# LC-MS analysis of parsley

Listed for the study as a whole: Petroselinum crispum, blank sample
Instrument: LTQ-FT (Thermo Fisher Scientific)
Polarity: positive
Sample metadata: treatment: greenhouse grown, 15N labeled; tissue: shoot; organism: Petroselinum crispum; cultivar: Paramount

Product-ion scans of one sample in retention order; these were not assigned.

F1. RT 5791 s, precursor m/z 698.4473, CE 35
m/z: 501.3780 502.4011 520.1837 611.3876 625.4431 628.4480 646.2884 664.2311 681.0143 681.8475
Abund: 198 999 80 70 102 89 655 137 177 149

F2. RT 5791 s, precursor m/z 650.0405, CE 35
m/z: 490.0137 493.5972 517.3125 561.6022 588.8017 589.6011 590.3641 591.2495 631.4177 632.4090
Abund: 280 288 246 261 336 444 311 526 999 621

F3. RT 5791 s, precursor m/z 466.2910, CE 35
m/z: 268.8873 270.2800 305.0445 406.3184 408.4946 420.0699 423.3524 424.1169 430.4936 447.4285
Abund: 333 981 394 999 535 476 326 298 289 478

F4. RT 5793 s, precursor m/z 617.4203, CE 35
m/z: 220.9815 225.1375 379.4085 391.3804 401.4687 431.3793 557.4167 559.4766 581.5463 599.4294
Abund: 122 117 107 117 74 309 98 116 194 999

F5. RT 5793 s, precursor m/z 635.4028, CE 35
m/z: 255.2163 473.3924 475.5256 493.3660 537.3754 545.1782 575.4006 617.3627 618.4484
Abund: 27 20 25 999 30 20 34 880 28

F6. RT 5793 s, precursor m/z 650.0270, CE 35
m/z: 271.0590 329.3166 417.3689 537.2231 575.5510 589.2274 593.2650 613.3051 631.1148 632.5892
Abund: 411 266 393 343 335 299 467 442 999 277

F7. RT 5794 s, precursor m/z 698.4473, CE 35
m/z: 343.3904 502.3541 503.3477 532.2740 623.5623 646.5184 647.5394 664.4333 682.0145 682.7893
Abund: 309 317 999 355 273 297 711 253 409 964

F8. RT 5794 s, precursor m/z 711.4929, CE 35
m/z: 479.4004 489.3328 511.2364 527.4946 581.5100 599.5683 651.0109 653.3616 667.7209 693.3563
Abund: 26 42 45 41 43 999 26 24 26 90

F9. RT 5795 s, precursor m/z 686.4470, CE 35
m/z: 266.9923 294.1389 335.2986 471.2751 489.4794 507.1364 633.2880 651.2673 668.2719 669.2458
Abund: 78 63 53 156 999 72 342 140 83 146

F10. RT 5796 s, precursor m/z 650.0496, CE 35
m/z: 391.3439 459.1923 462.2161 505.4027 561.3559 591.2888 593.4727 595.3726 631.4734 632.2516
Abund: 566 442 414 588 473 873 415 390 758 999

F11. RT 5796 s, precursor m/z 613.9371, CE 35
m/z: 213.0611 253.1286 279.0194 295.2275 483.4832 540.3969 553.2402 578.1697 595.3486 596.3348
Abund: 189 190 202 200 220 259 341 208 999 485

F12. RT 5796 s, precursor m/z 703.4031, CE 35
m/z: 315.3102 425.2309 426.1006 453.3286 491.4000 503.2867 519.3956 675.5222 685.1977 686.2705
Abund: 24 999 32 124 522 23 682 27 75 25

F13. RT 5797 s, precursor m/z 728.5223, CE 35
m/z: 268.2994 423.2728 529.2676 531.5966 599.4338 668.4799 677.1805 678.8358 710.6143 711.2534
Abund: 137 86 94 127 999 133 78 112 744 759

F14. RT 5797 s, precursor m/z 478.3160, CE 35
m/z: 227.2534 242.9753 253.8111 267.1339 272.3413 277.1357 350.2919 376.3336 434.0722 460.2937
Abund: 165 170 164 253 148 158 121 122 228 999

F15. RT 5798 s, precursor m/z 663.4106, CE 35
m/z: 501.4124 507.4265 521.5015 533.3638 575.6273 603.2770 607.1776 609.3553 627.4384 645.3649
Abund: 340 163 931 159 153 267 999 145 339 830

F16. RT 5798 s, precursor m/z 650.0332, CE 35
m/z: 479.3405 501.2561 514.9568 533.1502 557.2502 575.2935 593.7699 613.3369 631.5493 632.4002
Abund: 294 308 777 500 278 332 480 624 999 683

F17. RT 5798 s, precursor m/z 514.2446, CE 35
m/z: 208.0254 276.0889 309.1873 422.3547 447.4037 482.4300 486.6669 495.8367 496.4582 497.2648
Abund: 143 226 250 267 282 146 193 551 737 999

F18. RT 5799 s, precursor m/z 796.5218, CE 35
m/z: 337.1864 491.2375 505.4250 534.3521 547.6584 666.6561 728.9995 736.2955 764.0582 779.7275
Abund: 519 999 451 598 738 409 664 709 496 930

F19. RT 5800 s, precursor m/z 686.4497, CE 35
m/z: 335.2674 369.1169 489.4319 507.3373 617.1663 627.7054 633.4913 650.7641 667.8828 669.0256
Abund: 171 111 999 155 115 138 342 212 153 209

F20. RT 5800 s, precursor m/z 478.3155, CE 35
m/z: 169.1360 252.7379 416.6654 417.3884 419.4004 432.3919 450.5263 460.4648 461.4402 463.4251
Abund: 214 232 216 193 166 158 260 999 138 216

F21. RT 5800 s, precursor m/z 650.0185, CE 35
m/z: 271.1618 298.9868 491.4040 561.4715 575.5438 589.5493 613.2870 617.3886 631.3060 632.2731
Abund: 442 339 283 217 222 355 289 245 999 447

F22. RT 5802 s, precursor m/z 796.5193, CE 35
m/z: 470.5031 491.1282 539.2551 542.4323 547.1761 613.3687 637.3618 644.2964 760.8936 777.6812
Abund: 236 999 378 217 580 260 217 210 301 246

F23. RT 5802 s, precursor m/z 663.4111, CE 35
m/z: 435.4187 475.5092 501.4233 521.3198 523.4448 550.9210 575.3543 603.2878 607.3212 645.3866
Abund: 64 103 135 999 81 72 68 221 510 395

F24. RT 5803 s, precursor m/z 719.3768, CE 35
m/z: 351.1597 441.4666 442.1584 519.4850 535.3176 661.5453 662.5114 684.7524 701.5600 702.7289
Abund: 188 514 217 194 229 191 293 264 999 564

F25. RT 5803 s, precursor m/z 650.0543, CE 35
m/z: 405.4544 435.4522 491.1639 575.6074 589.4218 593.2650 613.1735 616.0493 631.5470 632.4477
Abund: 247 235 185 272 750 326 263 223 999 213

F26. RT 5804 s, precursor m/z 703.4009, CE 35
m/z: 425.2725 426.3514 453.3609 491.3289 519.3670 520.2182 685.0217 685.9626
Abund: 999 31 106 253 829 42 122 54

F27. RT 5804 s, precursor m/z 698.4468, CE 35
m/z: 484.1711 501.4995 502.4872 503.4387 521.6286 569.9028 601.5656 641.7627 647.3233 682.6251
Abund: 278 474 836 999 457 331 244 243 580 425

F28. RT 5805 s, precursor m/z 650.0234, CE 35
m/z: 406.4566 517.1954 519.4780 561.3725 575.1249 589.5353 591.4506 593.0479 631.5498 632.6093
Abund: 416 364 386 419 524 437 554 365 999 709

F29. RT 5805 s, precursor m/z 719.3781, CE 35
m/z: 442.4531 465.3220 557.3651 558.6662 585.4225 659.2751 663.7213 683.7352 701.3049 702.2845
Abund: 718 487 641 603 808 575 469 603 717 999

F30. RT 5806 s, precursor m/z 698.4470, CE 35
m/z: 241.0842 335.2992 409.4433 483.3715 501.3503 519.3422 645.4376 662.7526 663.4194 680.3459
Abund: 32 29 50 104 999 124 312 33 57 36

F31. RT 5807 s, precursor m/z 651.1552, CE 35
m/z: 271.0113 272.0807 404.2618 434.0225 476.3376 519.1624 520.1920 566.2346 591.5778 633.3425
Abund: 999 868 47 99 42 254 870 60 40 106

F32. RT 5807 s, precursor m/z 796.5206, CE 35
m/z: 277.1156 329.1462 419.3581 431.4799 491.2720 521.3312 547.3040 561.4442 635.3882 780.0568
Abund: 213 527 228 249 999 288 734 216 269 256

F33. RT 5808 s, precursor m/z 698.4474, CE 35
m/z: 335.3442 391.1191 409.2070 483.4441 501.4197 519.3755 609.4531 645.3638 663.3737 679.9076
Abund: 42 22 54 97 999 85 28 327 62 26

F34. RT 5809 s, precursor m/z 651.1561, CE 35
m/z: 271.0677 403.2112 433.0683 475.0893 519.1546 565.1420
Abund: 999 22 34 26 593 47

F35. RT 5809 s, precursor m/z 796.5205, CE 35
m/z: 367.0252 386.2599 463.3823 491.5552 547.3112 697.3466 729.3792 744.0403 769.5695 779.6812
Abund: 322 360 273 278 999 400 294 552 426 546

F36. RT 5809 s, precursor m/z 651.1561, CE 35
m/z: 271.0493 272.0301 433.2712 434.1945 476.3303 519.0684 520.1481 566.1015 591.4379 633.4201
Abund: 828 999 64 81 63 270 902 85 48 68

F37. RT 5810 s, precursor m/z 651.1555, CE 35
m/z: 271.0232 403.1696 433.1086 475.1842 519.0848 565.0858
Abund: 999 25 57 38 644 46

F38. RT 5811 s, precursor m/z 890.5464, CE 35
m/z: 530.2434 531.5735 613.3613 638.8788 659.4186 675.6397 714.1517 743.6197 834.2383 872.7628
Abund: 375 999 352 252 182 507 241 202 195 277

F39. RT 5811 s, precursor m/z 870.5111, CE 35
m/z: 279.0714 309.1356 366.9403 541.3846 553.2823 630.9531 634.3942 673.2171 706.4987 852.3538
Abund: 251 98 180 86 108 87 93 999 126 141

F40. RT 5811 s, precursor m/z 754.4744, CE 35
m/z: 384.4427 489.3336 490.3004 521.2563 539.3652 557.3931 575.5786 592.2883 735.8997 736.7037
Abund: 87 112 87 76 145 999 82 83 156 95

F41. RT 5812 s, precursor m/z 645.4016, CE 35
m/z: 241.2205 301.2467 363.1949 369.2737 387.3209 433.2250 461.4225 609.2318 613.3007 627.3209
Abund: 67 64 83 124 72 70 73 149 118 999

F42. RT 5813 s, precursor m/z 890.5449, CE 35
m/z: 531.4471 577.3572 613.5137 675.1397 678.7180 681.7044 689.7744 795.8669 858.0041 872.2700
Abund: 982 447 574 852 422 999 300 361 310 298

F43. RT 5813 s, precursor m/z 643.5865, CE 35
m/z: 267.0809 279.9697 399.0845 406.3315 583.2751 585.2971 599.4080 601.4332 625.5506 626.3204
Abund: 190 132 187 138 555 134 121 126 999 279

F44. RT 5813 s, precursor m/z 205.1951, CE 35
m/z: 80.9931 95.0102 107.0951 108.9976 120.9935 123.0028 135.0484 149.0304 163.0731 177.1127
Abund: 93 295 94 411 523 147 460 999 175 39

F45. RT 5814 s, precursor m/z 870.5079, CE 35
m/z: 367.0723 411.0124 541.4812 584.6793 630.8638 673.1194 705.6313 706.5396 707.5296 811.6400
Abund: 166 109 96 95 101 999 109 871 163 134

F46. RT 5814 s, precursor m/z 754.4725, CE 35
m/z: 489.4535 507.4052 539.2638 557.4069 575.4195 592.5969 621.3559 642.3668 650.7563 701.4443
Abund: 258 167 281 999 231 153 198 175 143 193

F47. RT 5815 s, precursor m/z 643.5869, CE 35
m/z: 328.9112 411.2488 481.4219 541.8536 583.5214 587.5168 611.2642 614.5090 625.4726 626.4977
Abund: 127 108 130 123 426 96 102 122 999 161

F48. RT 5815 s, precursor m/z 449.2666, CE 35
m/z: 277.2521 319.3058 337.3286 361.2891 374.9544 387.2978 388.8336 391.3385 405.2581 430.9688
Abund: 257 217 478 248 248 676 352 841 345 999

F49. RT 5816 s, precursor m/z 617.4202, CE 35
m/z: 209.1862 256.9942 265.9140 289.2737 508.3356 544.1985 546.3242 558.6526 582.4246 600.3636
Abund: 95 104 92 122 96 132 104 90 212 999

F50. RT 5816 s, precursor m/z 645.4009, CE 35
m/z: 351.3413 355.3882 369.3535 387.2864 443.2925 461.1071 541.4196 597.5412 609.4106 627.3330
Abund: 90 84 81 78 129 79 71 107 306 999

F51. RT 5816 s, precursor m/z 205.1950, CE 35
m/z: 81.0094 95.0050 106.9188 108.9514 121.0037 122.9773 135.0398 149.0173 163.1260 177.0972
Abund: 126 293 85 419 662 194 489 999 182 45

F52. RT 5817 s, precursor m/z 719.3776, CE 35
m/z: 441.1823 509.4250 516.9879 583.3968 584.4736 631.4561 658.6238 683.2112 700.6779 701.4321
Abund: 345 231 216 206 930 291 222 206 915 999

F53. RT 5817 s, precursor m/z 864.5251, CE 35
m/z: 375.7296 489.1644 505.7400 561.6121 790.0771 811.2824 828.3505 845.8515 846.9827 847.6655
Abund: 139 150 474 205 188 144 167 186 999 377

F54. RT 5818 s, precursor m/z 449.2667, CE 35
m/z: 287.2598 303.1557 313.3621 345.1511 349.3039 389.1352 391.4429 403.3645 431.4496 435.2843
Abund: 259 165 290 197 196 531 439 192 999 170

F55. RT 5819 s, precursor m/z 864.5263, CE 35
m/z: 581.2717 664.9354 676.3956 712.5243 746.6320 774.2896 790.1091 832.0956 846.4354 847.4769
Abund: 401 344 401 448 365 679 413 482 672 999

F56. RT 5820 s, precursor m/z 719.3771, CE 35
m/z: 441.2112 519.4430 535.2897 557.4229 584.2839 602.9462 613.6459 659.3381 700.5511 701.4768
Abund: 489 271 525 789 979 237 246 363 243 999

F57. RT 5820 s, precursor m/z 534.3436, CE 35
m/z: 211.1274 280.9256 284.8313 340.1766 418.4625 430.3455 459.0906 504.3694 516.3410 517.1381
Abund: 157 219 238 206 273 212 364 183 999 467

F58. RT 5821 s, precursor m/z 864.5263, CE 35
m/z: 406.9676 529.5540 587.4418 684.2004 789.6393 804.3315 805.5431 831.6307 847.5748 848.3223
Abund: 515 287 316 364 374 339 578 382 999 419

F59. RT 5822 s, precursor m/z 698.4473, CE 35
m/z: 307.2625 484.5237 501.4488 502.4153 520.3315 639.3627 646.4465 663.4249 664.2781 681.2565
Abund: 74 139 254 999 73 79 635 111 96 145

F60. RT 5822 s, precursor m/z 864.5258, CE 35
m/z: 379.1980 449.2459 557.4778 684.0005 791.5163 805.3682 821.6743 833.5131 847.2610 847.8992
Abund: 342 549 425 353 404 732 452 362 999 331

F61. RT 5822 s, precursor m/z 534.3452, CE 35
m/z: 280.8531 334.0847 362.1962 366.9310 399.2973 470.5753 475.1938 490.3249 516.4117 517.4031
Abund: 125 144 111 190 120 123 114 218 999 128

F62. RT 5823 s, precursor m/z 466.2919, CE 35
m/z: 231.0091 248.0044 257.8042 269.1318 270.2926 382.2217 406.4030 409.0598 448.3555 449.3802
Abund: 113 82 117 288 401 96 326 190 999 115

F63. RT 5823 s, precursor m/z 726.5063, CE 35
m/z: 479.0222 529.4858 540.6315 597.4626 662.4702 691.2284 694.6721 707.5025 708.3099 709.4308
Abund: 116 242 105 999 124 311 145 99 519 251

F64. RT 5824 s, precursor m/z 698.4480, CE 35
m/z: 349.3041 409.4916 484.4623 501.4137 502.4854 520.3851 646.3466 663.4196 664.1949 681.5292
Abund: 87 83 114 428 966 96 999 106 207 93

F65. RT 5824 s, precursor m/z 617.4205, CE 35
m/z: 223.1664 225.2121 261.1061 431.2861 525.3217 559.4262 581.6687 585.5635 598.7815 599.4899
Abund: 125 173 99 302 133 153 272 148 184 999

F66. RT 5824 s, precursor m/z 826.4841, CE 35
m/z: 234.8719 278.9733 323.0107 366.9853 411.2048 533.4744 578.2000 587.0435 629.1293 791.0480
Abund: 145 270 254 186 102 128 94 239 999 208

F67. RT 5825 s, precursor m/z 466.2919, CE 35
m/z: 265.0915 317.3134 337.2042 349.3077 366.3500 378.4147 405.8679 409.8211 448.4374 449.4214
Abund: 478 328 328 280 257 232 208 340 999 360

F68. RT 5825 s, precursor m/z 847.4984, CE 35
m/z: 491.2263 575.6474 605.7852 683.0789 717.4601 749.4711 786.0615 806.4268 815.4376 819.1122
Abund: 438 214 215 287 205 999 223 285 678 232

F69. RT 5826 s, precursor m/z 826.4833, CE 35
m/z: 235.0756 278.9824 309.2164 322.3572 323.0291 366.9451 586.9352 629.1024 790.9450 807.9832
Abund: 67 143 70 60 132 165 100 999 60 55

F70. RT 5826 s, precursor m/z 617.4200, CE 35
m/z: 431.3467 485.3120 525.3417 557.2658 559.2907 571.4166 581.3692 582.1020 598.9633 599.6054
Abund: 148 120 105 137 171 113 114 110 143 999

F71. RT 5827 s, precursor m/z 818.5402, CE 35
m/z: 373.2120 426.2465 636.3535 656.3714 667.4462 731.1267 740.6758 760.4666 799.9150 800.5611
Abund: 495 453 722 999 570 658 565 643 472 730

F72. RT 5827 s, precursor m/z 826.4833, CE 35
m/z: 278.8504 279.8497 366.9981 533.4040 535.3778 629.8421 630.5878 663.5750 665.4904 809.3354
Abund: 211 115 130 837 999 990 110 240 112 167

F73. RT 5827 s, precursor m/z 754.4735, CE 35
m/z: 301.3321 310.8264 366.1619 509.3844 540.5004 558.3846 567.4041 695.6448 737.2518 738.1115
Abund: 456 210 199 267 225 999 361 319 555 256

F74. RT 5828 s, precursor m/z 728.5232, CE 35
m/z: 393.3546 526.9592 529.2465 531.7220 544.4777 599.4410 693.2748 710.1813 711.2498 726.6401
Abund: 117 71 78 84 86 878 269 407 999 84

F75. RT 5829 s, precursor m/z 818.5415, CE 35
m/z: 556.3876 573.3505 578.6738 590.6606 656.5510 660.9883 758.0897 759.6219 782.9669 800.5632
Abund: 315 296 271 221 959 246 369 506 541 999

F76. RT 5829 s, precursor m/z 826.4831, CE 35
m/z: 278.8426 533.3873 534.6381 535.4041 629.2142 630.1608 709.3337 757.5931 791.8726 809.4661
Abund: 131 973 215 999 601 876 130 141 170 270

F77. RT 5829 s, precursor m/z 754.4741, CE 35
m/z: 347.3076 412.9274 558.5351 625.4819 655.5228 695.5757 711.3667 718.8912 737.5909 738.5120
Abund: 302 277 999 305 302 307 285 325 689 282

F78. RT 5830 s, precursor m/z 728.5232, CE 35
m/z: 367.1976 491.2936 562.5957 563.3881 599.9243 600.7016 613.3010 694.0757 711.7506 712.5982
Abund: 194 263 308 160 260 999 189 467 718 430

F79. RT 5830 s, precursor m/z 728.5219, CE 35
m/z: 249.2908 501.4579 531.6228 557.3923 599.3644 665.0781 692.8559 693.5972 710.5749 711.3887
Abund: 113 127 197 167 999 185 188 132 526 366

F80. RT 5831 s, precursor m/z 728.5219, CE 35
m/z: 485.1188 505.3934 599.4546 600.0771 600.6890 643.5134 669.4715 710.3331 711.5676 712.2005
Abund: 649 792 938 556 922 660 673 633 999 832

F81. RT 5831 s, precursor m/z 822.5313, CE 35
m/z: 298.0779 417.9340 455.2734 486.2636 511.2885 654.2892 659.4238 664.2780 692.3441 784.5040
Abund: 157 162 280 176 999 208 827 225 173 173

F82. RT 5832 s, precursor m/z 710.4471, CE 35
m/z: 402.8506 495.2630 513.3834 597.6748 598.4787 622.3999 647.6505 691.3162 692.4960 693.4326
Abund: 137 136 281 190 999 216 228 139 297 162

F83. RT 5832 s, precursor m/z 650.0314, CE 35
m/z: 235.2423 311.2508 329.1676 517.4876 548.9376 561.5817 589.1445 591.0108 631.3712 632.4563
Abund: 142 142 159 179 149 152 141 155 999 147

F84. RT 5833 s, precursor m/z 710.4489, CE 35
m/z: 235.1787 437.4105 495.1803 513.4177 531.3710 598.3885 674.5737 675.4237 692.2026 693.1910
Abund: 141 125 152 291 152 999 222 128 233 139

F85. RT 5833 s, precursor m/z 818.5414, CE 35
m/z: 527.3395 531.5552 533.3444 656.2767 675.4750 715.6522 759.5584 788.5219 801.2784 802.5162
Abund: 271 270 454 230 278 472 359 320 999 225

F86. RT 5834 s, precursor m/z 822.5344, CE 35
m/z: 347.3073 455.3912 502.3739 511.3552 642.3701 659.5255 734.7266 751.0526 776.6440 793.0588
Abund: 127 224 99 445 112 999 102 123 117 206

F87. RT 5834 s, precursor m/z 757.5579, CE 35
m/z: 367.2757 535.1300 560.4680 575.9913 600.9547 669.7311 697.8494 699.5069 713.7980 739.7255
Abund: 570 806 476 459 397 513 474 520 405 999

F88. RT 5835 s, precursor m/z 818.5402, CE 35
m/z: 302.2492 469.0818 502.9728 629.5755 687.4453 715.5508 733.9000 759.2355 776.6292 801.4204
Abund: 469 625 857 741 579 778 500 999 593 581

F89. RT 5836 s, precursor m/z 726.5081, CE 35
m/z: 251.1194 363.3115 455.2382 537.2031 577.5733 597.4634 614.5172 684.7803 707.5139 708.5705
Abund: 212 195 173 290 167 815 183 168 203 999

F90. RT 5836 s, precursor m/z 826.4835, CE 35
m/z: 366.9978 533.4727 534.3321 535.4853 536.2678 629.2531 630.2691 631.2510 792.3792 810.5111
Abund: 265 562 922 913 622 499 749 999 427 388

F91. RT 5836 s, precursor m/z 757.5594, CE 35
m/z: 335.3769 381.4101 538.0753 557.6519 585.4398 645.3181 697.5535 704.1689 722.4244 739.2936
Abund: 431 453 707 487 689 574 629 421 472 999

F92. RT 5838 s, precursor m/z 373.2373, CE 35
m/z: 121.0077 151.1128 201.2063 225.0252 255.2803 299.1519 313.3642 317.2751 355.3576 357.1651
Abund: 400 247 129 182 194 137 152 151 999 304

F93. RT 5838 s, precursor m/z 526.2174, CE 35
m/z: 279.0559 419.4467 422.8335 445.1724 451.4725 464.4614 466.3232 507.2908 508.3661 509.5088
Abund: 301 288 463 263 302 290 270 999 823 529

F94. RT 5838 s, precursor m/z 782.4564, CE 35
m/z: 235.0569 279.0394 308.9595 322.8897 367.0444 410.8940 496.4064 585.0577 746.4214 764.3887
Abund: 278 296 225 222 207 129 120 999 153 148

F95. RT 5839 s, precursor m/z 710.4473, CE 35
m/z: 423.1729 465.9988 513.8776 599.5048 611.3439 623.3323 667.1613 692.7979 693.4725 694.2023
Abund: 32 30 34 999 53 30 31 43 118 34

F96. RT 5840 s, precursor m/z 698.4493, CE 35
m/z: 265.0691 335.3072 483.5057 501.4216 627.3120 645.3113 661.7298 662.9841 663.6712 680.4936
Abund: 40 41 125 999 45 414 57 110 35 46

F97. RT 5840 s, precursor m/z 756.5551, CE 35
m/z: 309.0468 370.1296 505.3355 532.4820 577.5524 696.5519 697.4977 703.3846 710.6719 739.0116
Abund: 637 357 472 328 337 837 421 999 450 901

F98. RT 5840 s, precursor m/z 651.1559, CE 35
m/z: 271.0137 272.1526 432.9980 434.1297 476.2329 502.1087 519.2496 520.2386 566.1618 633.2470
Abund: 999 904 54 53 69 36 325 866 69 84

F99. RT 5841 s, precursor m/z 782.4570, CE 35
m/z: 235.0112 264.8863 278.8809 308.9554 322.9848 366.9951 543.0085 585.0461 746.0813 764.9119
Abund: 121 90 178 71 149 69 99 999 72 63

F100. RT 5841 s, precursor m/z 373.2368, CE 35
m/z: 120.9110 166.0045 175.0020 212.9240 299.1749 311.0383 327.2397 337.3681 345.2750 355.3748
Abund: 201 125 109 158 182 188 178 177 186 999
